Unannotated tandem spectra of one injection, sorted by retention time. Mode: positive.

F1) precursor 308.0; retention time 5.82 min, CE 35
m/z | INTENSITY
:--- | :---
280.0 | 100
266.0 | 50
245.1 | 14
244.1 | 92
238.0 | 4
223.1 | 3
216.1 | 2
209.2 | 9
208.1 | 7
202.0 | 31
180.1 | 4
175.1 | 9

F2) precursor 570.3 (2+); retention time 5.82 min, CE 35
m/z | INTENSITY
:--- | :---
872.4 | 2
561.5 | 12
548.4 | 2
542.4 | 1
541.5 | 100
539.5 | 8
506.4 | 2
505.7 | 5
492.0 | 4
483.0 | 4
457.9 | 1
449.2 | 2
440.4 | 2
408.3 | 2

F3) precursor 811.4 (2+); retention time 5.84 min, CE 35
m/z | INTENSITY
:--- | :---
1222.6 | 8
1166.5 | 6
1165.6 | 15
1164.6 | 10
1066.4 | 6
793.5 | 6
788.5 | 17
737.9 | 5
736.9 | 100
728.0 | 10
722.8 | 12
681.0 | 14
680.2 | 51
666.3 | 14

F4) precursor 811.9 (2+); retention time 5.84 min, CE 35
m/z | INTENSITY
:--- | :---
1223.6 | 6
1166.5 | 13
1165.5 | 10
794.5 | 7
793.8 | 6
789.2 | 17
737.5 | 100
736.7 | 35
723.5 | 15
681.4 | 12
680.7 | 41
680.1 | 17
667.1 | 9
666.3 | 8

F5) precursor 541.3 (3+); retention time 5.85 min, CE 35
m/z | INTENSITY
:--- | :---
737.5 | 2
736.5 | 100
680.0 | 7
626.3 | 2
582.8 | 2
525.8 | 4
525.1 | 2
509.7 | 8
498.4 | 1
497.8 | 5
491.3 | 15
482.0 | 1
456.2 | 1
453.7 | 1

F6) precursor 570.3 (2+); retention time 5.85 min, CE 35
m/z | INTENSITY
:--- | :---
872.4 | 2
561.9 | 5
561.3 | 8
548.4 | 2
541.5 | 100
539.5 | 6
527.4 | 1
506.0 | 9
492.0 | 6
483.0 | 5
449.6 | 2
448.8 | 2
440.5 | 2
408.4 | 2

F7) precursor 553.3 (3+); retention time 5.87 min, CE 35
m/z | INTENSITY
:--- | :---
746.9 | 16
732.8 | 14
701.8 | 27
690.5 | 100
676.7 | 33
632.0 | 61
622.4 | 15
575.9 | 13
541.7 | 27
538.4 | 17
533.7 | 25
481.1 | 14
460.7 | 19
457.0 | 18

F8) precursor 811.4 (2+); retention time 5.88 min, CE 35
m/z | INTENSITY
:--- | :---
1222.6 | 7
1166.6 | 7
1165.5 | 19
1164.5 | 9
1066.4 | 8
793.5 | 9
789.0 | 7
788.3 | 15
737.5 | 37
736.7 | 100
722.9 | 14
680.9 | 16
680.2 | 52
666.5 | 17

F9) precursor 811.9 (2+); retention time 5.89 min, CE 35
m/z | INTENSITY
:--- | :---
1223.5 | 8
1222.5 | 6
1166.5 | 13
1165.5 | 13
1067.6 | 6
793.8 | 7
788.9 | 23
737.5 | 100
736.7 | 35
723.3 | 13
680.9 | 42
680.2 | 26
666.9 | 12
666.1 | 6

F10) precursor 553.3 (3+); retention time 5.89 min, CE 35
m/z | INTENSITY
:--- | :---
732.9 | 31
690.5 | 100
676.9 | 30
655.3 | 22
632.1 | 30
622.3 | 35
610.6 | 24
575.4 | 54
541.8 | 18
538.1 | 24
481.3 | 23
451.8 | 22
425.8 | 34
417.2 | 19

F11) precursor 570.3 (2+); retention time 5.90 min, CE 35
m/z | INTENSITY
:--- | :---
872.4 | 1
562.4 | 1
561.5 | 12
548.6 | 3
542.4 | 10
541.5 | 100
539.6 | 6
506.1 | 7
492.0 | 5
483.0 | 6
458.2 | 1
449.1 | 3
440.2 | 2
408.3 | 1

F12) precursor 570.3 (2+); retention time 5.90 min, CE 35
m/z | INTENSITY
:--- | :---
562.0 | 3
561.4 | 8
548.6 | 3
541.5 | 100
540.0 | 3
539.4 | 5
506.4 | 2
505.8 | 7
492.1 | 7
483.4 | 2
482.7 | 4
448.9 | 2
440.4 | 2
408.4 | 2

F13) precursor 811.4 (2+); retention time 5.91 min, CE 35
m/z | INTENSITY
:--- | :---
1222.6 | 9
1165.5 | 18
1164.6 | 13
1066.4 | 6
793.5 | 16
789.1 | 7
788.2 | 18
737.4 | 34
736.7 | 100
722.7 | 14
681.0 | 12
680.2 | 62
666.5 | 11
665.9 | 8

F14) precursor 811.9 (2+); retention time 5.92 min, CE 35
m/z | INTENSITY
:--- | :---
1223.6 | 11
1166.6 | 20
1165.6 | 16
794.1 | 11
789.0 | 34
737.5 | 100
736.7 | 46
723.6 | 12
722.8 | 9
681.5 | 9
680.8 | 37
680.2 | 34
667.1 | 16
666.2 | 8

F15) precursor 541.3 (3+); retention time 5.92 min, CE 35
m/z | INTENSITY
:--- | :---
737.4 | 3
736.5 | 100
680.0 | 6
626.3 | 1
582.7 | 2
529.2 | 1
525.9 | 3
525.2 | 3
509.7 | 11
497.9 | 5
491.4 | 12
482.0 | 2
474.8 | 1
456.3 | 1

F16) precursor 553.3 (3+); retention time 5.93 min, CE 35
m/z | INTENSITY
:--- | :---
747.2 | 29
732.8 | 22
701.5 | 46
691.1 | 80
690.3 | 100
676.6 | 45
632.1 | 65
622.0 | 29
575.2 | 41
541.7 | 28
538.6 | 25
533.3 | 35
474.1 | 20
451.3 | 21

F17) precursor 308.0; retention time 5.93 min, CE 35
m/z | INTENSITY
:--- | :---
280.0 | 100
266.0 | 45
245.1 | 12
244.0 | 86
238.0 | 2
223.1 | 2
216.2 | 3
209.1 | 9
208.1 | 7
202.1 | 26
180.2 | 3
175.1 | 10

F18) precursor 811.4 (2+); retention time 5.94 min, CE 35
m/z | INTENSITY
:--- | :---
1222.6 | 7
1221.6 | 5
1166.5 | 6
1165.5 | 15
1164.5 | 6
1066.5 | 7
794.2 | 5
793.4 | 5
788.5 | 17
736.9 | 100
722.8 | 11
681.0 | 10
680.2 | 44
666.2 | 9

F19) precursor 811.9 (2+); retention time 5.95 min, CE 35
m/z | INTENSITY
:--- | :---
1223.6 | 8
1166.5 | 19
1165.5 | 14
1067.5 | 6
794.1 | 14
788.8 | 22
738.5 | 6
737.6 | 100
736.9 | 63
728.6 | 8
723.5 | 18
681.0 | 56
680.2 | 31
667.0 | 13

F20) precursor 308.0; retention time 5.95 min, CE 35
m/z | INTENSITY
:--- | :---
280.1 | 100
266.0 | 53
245.0 | 13
244.1 | 92
238.0 | 2
223.1 | 3
215.9 | 2
209.1 | 10
208.1 | 8
202.1 | 29
180.2 | 2
175.1 | 9
106.1 | 1

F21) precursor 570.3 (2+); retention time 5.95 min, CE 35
m/z | INTENSITY
:--- | :---
872.4 | 2
561.9 | 5
561.3 | 7
548.4 | 3
541.5 | 100
539.9 | 3
539.3 | 5
506.4 | 3
505.8 | 4
491.8 | 4
483.0 | 6
449.1 | 2
440.1 | 2
408.4 | 3

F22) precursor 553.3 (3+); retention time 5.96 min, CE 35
m/z | INTENSITY
:--- | :---
732.9 | 37
701.6 | 38
690.9 | 75
690.3 | 100
682.0 | 39
676.6 | 89
632.4 | 50
631.7 | 69
575.5 | 59
541.8 | 88
533.7 | 43
527.6 | 31
481.1 | 29
425.7 | 28

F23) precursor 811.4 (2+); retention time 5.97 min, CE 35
m/z | INTENSITY
:--- | :---
1222.5 | 8
1221.5 | 5
1165.5 | 18
1164.5 | 11
1066.4 | 8
794.0 | 7
788.9 | 7
788.3 | 17
737.0 | 100
736.4 | 29
723.1 | 16
680.9 | 14
680.2 | 55
666.2 | 15

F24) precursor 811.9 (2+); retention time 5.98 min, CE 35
m/z | INTENSITY
:--- | :---
1223.5 | 7
1166.5 | 14
1165.5 | 11
794.1 | 10
789.5 | 6
788.8 | 16
737.9 | 18
737.2 | 100
728.6 | 6
723.5 | 13
681.0 | 35
680.3 | 26
667.0 | 7
666.2 | 6

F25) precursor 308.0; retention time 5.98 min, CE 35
m/z | INTENSITY
:--- | :---
280.0 | 100
265.9 | 46
245.1 | 12
244.0 | 88
237.9 | 2
223.1 | 2
216.0 | 1
209.2 | 10
208.1 | 9
202.1 | 27
180.2 | 4
175.1 | 10

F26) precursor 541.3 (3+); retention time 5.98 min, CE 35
m/z | INTENSITY
:--- | :---
737.4 | 2
736.5 | 100
728.3 | 1
680.0 | 5
626.3 | 3
582.6 | 2
525.9 | 2
525.2 | 5
509.8 | 7
497.8 | 5
491.3 | 12
483.7 | 1
482.5 | 1
456.3 | 1

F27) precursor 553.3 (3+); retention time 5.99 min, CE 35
m/z | INTENSITY
:--- | :---
701.5 | 28
691.2 | 34
690.4 | 100
682.1 | 26
676.6 | 43
632.5 | 42
631.8 | 76
575.3 | 40
547.6 | 74
542.1 | 42
539.5 | 27
460.7 | 26
457.2 | 36
425.8 | 30

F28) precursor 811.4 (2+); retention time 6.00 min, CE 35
m/z | INTENSITY
:--- | :---
1222.5 | 8
1166.5 | 5
1165.5 | 19
1164.5 | 9
1066.5 | 8
794.0 | 7
788.5 | 24
737.4 | 25
736.8 | 100
728.4 | 5
722.7 | 16
681.0 | 12
680.3 | 58
666.1 | 19

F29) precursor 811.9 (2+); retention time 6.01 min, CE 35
m/z | INTENSITY
:--- | :---
1223.6 | 8
1166.5 | 24
1165.5 | 13
1067.4 | 7
794.7 | 6
793.9 | 9
789.0 | 27
737.5 | 100
736.8 | 49
728.5 | 8
723.5 | 10
680.9 | 46
680.2 | 31
666.7 | 16

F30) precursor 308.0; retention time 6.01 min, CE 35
m/z | INTENSITY
:--- | :---
280.0 | 100
265.9 | 45
245.1 | 13
244.0 | 92
238.1 | 3
223.0 | 2
216.2 | 2
209.2 | 8
208.1 | 10
202.0 | 29
180.1 | 3
175.0 | 9

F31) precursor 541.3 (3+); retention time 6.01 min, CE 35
m/z | INTENSITY
:--- | :---
737.6 | 1
736.5 | 100
680.0 | 6
626.3 | 2
582.8 | 2
525.6 | 4
509.6 | 8
497.7 | 4
491.3 | 13
482.1 | 2
474.7 | 2
456.2 | 1

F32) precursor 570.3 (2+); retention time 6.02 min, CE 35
m/z | INTENSITY
:--- | :---
561.9 | 6
561.3 | 7
548.3 | 2
541.5 | 100
540.0 | 2
539.3 | 4
527.6 | 1
506.4 | 4
505.8 | 4
491.9 | 5
483.0 | 6
449.1 | 3
440.1 | 1
408.2 | 2

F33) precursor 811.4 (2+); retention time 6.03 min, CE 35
m/z | INTENSITY
:--- | :---
1222.6 | 8
1165.5 | 14
1164.5 | 6
1066.4 | 5
794.1 | 7
793.3 | 5
789.0 | 5
788.3 | 16
736.9 | 100
727.9 | 5
722.9 | 15
680.5 | 36
679.9 | 11
666.2 | 10

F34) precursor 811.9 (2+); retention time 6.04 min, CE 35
m/z | INTENSITY
:--- | :---
1223.5 | 7
1222.5 | 6
1166.5 | 12
1165.5 | 8
1164.7 | 7
794.1 | 16
788.8 | 23
737.4 | 100
736.6 | 30
728.2 | 5
723.2 | 13
681.0 | 46
680.2 | 27
666.9 | 14

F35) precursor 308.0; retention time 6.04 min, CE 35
m/z | INTENSITY
:--- | :---
280.0 | 100
266.0 | 54
245.2 | 13
244.1 | 93
238.0 | 3
223.0 | 2
216.1 | 2
209.1 | 9
208.1 | 9
202.1 | 30
180.2 | 3
175.1 | 9
106.2 | 1

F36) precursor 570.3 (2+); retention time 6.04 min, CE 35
m/z | INTENSITY
:--- | :---
872.3 | 1
561.6 | 12
548.3 | 2
542.3 | 1
541.5 | 100
540.0 | 3
539.4 | 4
506.0 | 6
492.4 | 2
491.8 | 3
483.4 | 3
482.8 | 4
449.0 | 2
408.2 | 2

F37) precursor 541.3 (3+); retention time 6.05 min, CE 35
m/z | INTENSITY
:--- | :---
808.4 | 1
737.5 | 1
736.5 | 100
680.0 | 6
626.2 | 3
583.0 | 3
525.6 | 5
509.6 | 8
497.9 | 5
491.4 | 11
481.9 | 1
456.2 | 1
404.7 | 1

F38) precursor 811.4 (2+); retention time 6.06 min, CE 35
m/z | INTENSITY
:--- | :---
1222.5 | 9
1166.6 | 7
1165.5 | 18
1164.6 | 8
1066.4 | 7
1065.4 | 5
794.8 | 7
793.7 | 14
788.5 | 23
737.5 | 28
736.7 | 100
723.1 | 18
680.4 | 73
666.1 | 17

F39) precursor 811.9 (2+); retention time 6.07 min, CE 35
m/z | INTENSITY
:--- | :---
1223.6 | 11
1166.5 | 20
1165.5 | 12
1164.5 | 9
794.0 | 16
789.0 | 36
737.5 | 100
736.8 | 72
723.5 | 19
722.9 | 12
680.9 | 73
680.2 | 37
666.8 | 12
666.1 | 10

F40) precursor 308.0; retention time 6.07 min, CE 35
m/z | INTENSITY
:--- | :---
280.0 | 100
266.0 | 48
245.1 | 10
244.1 | 81
238.1 | 3
223.1 | 3
216.0 | 1
209.2 | 8
208.2 | 8
202.1 | 27
180.2 | 3
175.1 | 9
106.2 | 1

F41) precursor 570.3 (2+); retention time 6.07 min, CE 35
m/z | INTENSITY
:--- | :---
872.5 | 1
729.5 | 1
561.6 | 14
548.3 | 2
541.5 | 100
540.0 | 2
539.4 | 4
506.0 | 9
492.0 | 6
483.4 | 1
482.8 | 4
449.1 | 4
440.0 | 2
408.4 | 3

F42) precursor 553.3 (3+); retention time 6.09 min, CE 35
m/z | INTENSITY
:--- | :---
733.0 | 26
701.6 | 38
690.5 | 100
676.4 | 32
632.1 | 48
622.4 | 16
621.7 | 24
575.3 | 44
541.7 | 23
538.6 | 17
510.6 | 15
481.4 | 22
467.9 | 18
451.4 | 21

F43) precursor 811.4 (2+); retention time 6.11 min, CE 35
m/z | INTENSITY
:--- | :---
1222.5 | 7
1165.5 | 18
1164.6 | 10
1066.5 | 7
1065.4 | 6
995.5 | 5
794.0 | 9
788.5 | 22
737.1 | 100
736.5 | 33
727.9 | 7
722.8 | 13
680.4 | 63
666.2 | 12

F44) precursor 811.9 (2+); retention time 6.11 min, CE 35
m/z | INTENSITY
:--- | :---
1223.5 | 8
1222.6 | 7
1166.5 | 15
1165.6 | 13
1164.5 | 7
788.9 | 21
737.4 | 100
736.6 | 30
728.4 | 10
723.2 | 13
681.4 | 14
680.6 | 45
679.8 | 7
666.6 | 11

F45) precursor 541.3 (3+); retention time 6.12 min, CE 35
m/z | INTENSITY
:--- | :---
737.4 | 2
736.5 | 100
680.1 | 6
626.3 | 2
583.0 | 1
525.6 | 5
519.5 | 2
509.8 | 8
497.9 | 4
491.4 | 10
484.2 | 1
456.2 | 1
404.7 | 1

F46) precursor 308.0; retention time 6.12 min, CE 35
m/z | INTENSITY
:--- | :---
280.0 | 98
265.9 | 51
245.0 | 12
244.0 | 100
238.1 | 3
223.2 | 2
216.1 | 3
209.2 | 8
208.1 | 7
202.0 | 30
180.2 | 3
175.1 | 10

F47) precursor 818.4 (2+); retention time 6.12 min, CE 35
m/z | INTENSITY
:--- | :---
1221.5 | 20
1165.6 | 22
1164.5 | 58
1065.5 | 21
801.2 | 18
787.0 | 47
786.3 | 100
777.9 | 51
744.5 | 27
736.6 | 96
722.3 | 14
687.7 | 15
680.0 | 79
666.1 | 30

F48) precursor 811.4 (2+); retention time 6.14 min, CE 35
m/z | INTENSITY
:--- | :---
1222.5 | 7
1165.5 | 16
1164.5 | 15
1066.4 | 6
1065.4 | 6
793.6 | 9
788.2 | 20
737.4 | 25
736.7 | 100
722.7 | 14
680.9 | 10
680.1 | 55
666.9 | 5
666.1 | 14

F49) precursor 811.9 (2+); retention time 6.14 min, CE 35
m/z | INTENSITY
:--- | :---
1223.5 | 6
1166.5 | 10
1165.6 | 11
1067.6 | 6
794.1 | 11
789.5 | 7
788.7 | 17
737.4 | 100
736.6 | 33
723.6 | 10
680.9 | 41
680.2 | 23
666.9 | 12
666.2 | 10

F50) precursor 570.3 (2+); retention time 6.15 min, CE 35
m/z | INTENSITY
:--- | :---
872.4 | 2
561.5 | 11
549.0 | 1
548.3 | 1
541.5 | 100
539.6 | 7
505.9 | 7
492.4 | 2
491.8 | 3
483.4 | 2
482.8 | 4
449.0 | 3
408.3 | 2

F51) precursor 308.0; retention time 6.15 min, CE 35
m/z | INTENSITY
:--- | :---
280.0 | 100
266.0 | 42
245.1 | 12
244.1 | 84
238.0 | 3
223.1 | 3
216.1 | 2
209.2 | 10
208.1 | 8
202.0 | 27
180.2 | 3
175.1 | 9
106.2 | 1

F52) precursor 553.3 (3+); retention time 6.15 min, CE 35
m/z | INTENSITY
:--- | :---
747.1 | 35
702.2 | 19
701.4 | 30
690.4 | 100
681.8 | 28
676.6 | 45
632.1 | 63
630.4 | 19
621.6 | 57
575.3 | 42
541.8 | 48
538.5 | 27
489.8 | 20
417.7 | 20

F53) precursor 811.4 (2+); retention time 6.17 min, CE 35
m/z | INTENSITY
:--- | :---
1222.6 | 11
1166.5 | 8
1165.4 | 27
1164.4 | 8
1066.5 | 9
793.6 | 12
788.3 | 20
737.4 | 47
736.7 | 100
727.7 | 7
722.8 | 18
681.0 | 22
680.3 | 62
666.2 | 20

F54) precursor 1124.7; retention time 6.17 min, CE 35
m/z | INTENSITY
:--- | :---
1106.7 | 19
1096.3 | 2
1066.6 | 100
1062.7 | 2
1038.7 | 2
1037.6 | 3
1022.7 | 2
1013.9 | 2
967.6 | 6
946.5 | 2
899.8 | 4
864.6 | 6
674.5 | 2
617.5 | 2

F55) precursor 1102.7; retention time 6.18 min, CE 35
m/z | INTENSITY
:--- | :---
1084.5 | 89
1044.2 | 69
971.5 | 45
922.8 | 17
892.7 | 30
876.4 | 40
874.9 | 45
746.5 | 36
666.3 | 20
665.3 | 100
638.3 | 26
486.0 | 28
485.3 | 73
456.1 | 22

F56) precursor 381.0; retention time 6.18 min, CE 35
m/z | INTENSITY
:--- | :---
338.2 | 1
321.1 | 3
312.9 | 100
311.8 | 45
308.1 | 2
290.9 | 9
273.2 | 4
219.1 | 32
216.8 | 2
201.2 | 3

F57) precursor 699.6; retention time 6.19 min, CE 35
m/z | INTENSITY
:--- | :---
582.1 | 100

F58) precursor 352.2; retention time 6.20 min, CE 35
m/z | INTENSITY
:--- | :---
235.1 | 100
118.2 | 3

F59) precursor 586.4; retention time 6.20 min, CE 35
m/z | INTENSITY
:--- | :---
469.7 | 1
468.9 | 100
468.2 | 16
352.0 | 44
350.8 | 2
235.3 | 12

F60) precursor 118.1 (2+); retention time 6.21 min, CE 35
m/z | INTENSITY
:--- | :---
118.3 | 14
59.3 | 100
58.3 | 66

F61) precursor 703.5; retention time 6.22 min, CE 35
m/z | INTENSITY
:--- | :---
612.9 | 49
585.7 | 45
381.0 | 53
371.0 | 100

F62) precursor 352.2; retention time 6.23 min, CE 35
m/z | INTENSITY
:--- | :---
235.2 | 100
118.2 | 5

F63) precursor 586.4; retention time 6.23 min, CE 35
m/z | INTENSITY
:--- | :---
570.8 | 1
468.8 | 100
351.8 | 26
235.0 | 9

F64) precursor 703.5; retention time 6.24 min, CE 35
m/z | INTENSITY
:--- | :---
586.0 | 68
585.1 | 100

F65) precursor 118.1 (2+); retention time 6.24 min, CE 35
m/z | INTENSITY
:--- | :---
118.3 | 15
102.3 | 4
59.3 | 100
58.3 | 65

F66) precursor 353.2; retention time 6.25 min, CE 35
m/z | INTENSITY
:--- | :---
325.7 | 1
324.9 | 1
308.2 | 18
307.4 | 20
281.9 | 2
279.4 | 2
266.1 | 3
236.2 | 100
235.2 | 59
173.1 | 1
119.3 | 2
118.3 | 3

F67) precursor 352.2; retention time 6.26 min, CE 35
m/z | INTENSITY
:--- | :---
306.1 | 1
235.1 | 100
118.1 | 3

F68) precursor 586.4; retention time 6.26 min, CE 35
m/z | INTENSITY
:--- | :---
469.0 | 100
352.3 | 25
351.5 | 17
272.4 | 4
235.2 | 7

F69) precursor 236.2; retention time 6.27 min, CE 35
m/z | INTENSITY
:--- | :---
133.2 | 3
132.2 | 6
119.3 | 49
118.2 | 100
86.2 | 6

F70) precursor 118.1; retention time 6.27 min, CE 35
m/z | INTENSITY
:--- | :---
118.4 | 12
100.9 | 2
59.4 | 100
58.3 | 74

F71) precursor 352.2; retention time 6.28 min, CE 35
m/z | INTENSITY
:--- | :---
306.0 | 4
262.2 | 2
235.2 | 100
118.2 | 3

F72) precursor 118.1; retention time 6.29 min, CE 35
m/z | INTENSITY
:--- | :---
118.2 | 9
103.3 | 2
102.1 | 2
59.4 | 100
58.3 | 93

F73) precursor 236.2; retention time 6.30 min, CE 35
m/z | INTENSITY
:--- | :---
218.2 | 2
166.2 | 2
133.3 | 5
132.2 | 6
119.2 | 65
118.2 | 100
87.4 | 2
86.3 | 21

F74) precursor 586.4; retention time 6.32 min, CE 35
m/z | INTENSITY
:--- | :---
555.0 | 18
550.1 | 28
530.3 | 41
496.1 | 33
477.0 | 10
424.1 | 23
416.2 | 100
408.2 | 41
406.9 | 29
242.9 | 96

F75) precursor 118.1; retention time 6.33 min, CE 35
m/z | INTENSITY
:--- | :---
101.1 | 12
59.5 | 94
58.3 | 100

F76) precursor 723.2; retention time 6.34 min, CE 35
m/z | INTENSITY
:--- | :---
680.1 | 20
666.5 | 92
497.6 | 33
440.8 | 100
396.7 | 14
380.8 | 100
378.3 | 59
263.1 | 34

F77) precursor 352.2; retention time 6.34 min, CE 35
m/z | INTENSITY
:--- | :---
335.1 | 66
334.2 | 31
316.4 | 32
311.2 | 19
307.9 | 47
293.2 | 13
288.4 | 24
282.1 | 28
270.1 | 14
251.0 | 15
235.1 | 100
221.1 | 18
172.4 | 16
102.3 | 18

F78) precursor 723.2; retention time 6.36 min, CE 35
m/z | INTENSITY
:--- | :---
441.0 | 100
380.9 | 36
363.0 | 19
205.2 | 32

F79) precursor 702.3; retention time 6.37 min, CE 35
m/z | INTENSITY
:--- | :---
666.0 | 81
534.4 | 100
430.0 | 48

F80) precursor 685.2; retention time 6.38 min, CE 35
m/z | INTENSITY
:--- | :---
495.4 | 100
446.0 | 61
430.2 | 30
354.9 | 62
342.5 | 28
324.9 | 55

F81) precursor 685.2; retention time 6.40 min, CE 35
m/z | INTENSITY
:--- | :---
667.5 | 59
649.1 | 100
504.7 | 29
326.2 | 49

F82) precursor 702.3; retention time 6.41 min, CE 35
m/z | INTENSITY
:--- | :---
354.8 | 100

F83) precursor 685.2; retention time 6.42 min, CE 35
m/z | INTENSITY
:--- | :---
642.6 | 58
626.5 | 35
484.8 | 56
359.3 | 48
342.9 | 33
326.0 | 100

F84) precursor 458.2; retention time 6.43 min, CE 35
m/z | INTENSITY
:--- | :---
441.5 | 10
427.0 | 15
368.2 | 100
327.7 | 23
324.3 | 51
307.1 | 43
295.7 | 69
213.3 | 10
144.0 | 21
134.5 | 40

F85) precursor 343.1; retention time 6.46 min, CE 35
m/z | INTENSITY
:--- | :---
326.0 | 45
324.9 | 100
307.0 | 4
290.0 | 38
288.8 | 43
287.4 | 4
272.0 | 15
270.8 | 11
258.2 | 4
181.1 | 4
180.2 | 10
163.1 | 8
145.0 | 8
127.2 | 4

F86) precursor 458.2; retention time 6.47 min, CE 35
m/z | INTENSITY
:--- | :---
343.0 | 76
324.6 | 100
296.2 | 52

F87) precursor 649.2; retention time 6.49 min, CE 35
m/z | INTENSITY
:--- | :---
486.8 | 100
325.0 | 69
288.9 | 32
199.3 | 39

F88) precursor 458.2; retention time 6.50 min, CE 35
m/z | INTENSITY
:--- | :---
441.3 | 66
427.2 | 83
288.3 | 28
277.6 | 100

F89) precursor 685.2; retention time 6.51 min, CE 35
m/z | INTENSITY
:--- | :---
642.8 | 92
341.9 | 100

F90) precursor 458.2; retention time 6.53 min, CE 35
m/z | INTENSITY
:--- | :---
295.7 | 27
134.3 | 100

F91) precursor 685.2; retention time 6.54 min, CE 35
m/z | INTENSITY
:--- | :---
473.3 | 100
288.9 | 15

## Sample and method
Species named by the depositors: Spinacia oleracea
Instrument: LTQ-FT (Thermo Fisher Scientific)
This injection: tissue: leaf; cultivar: Nihon; organism: Spinacia oleracea
Title: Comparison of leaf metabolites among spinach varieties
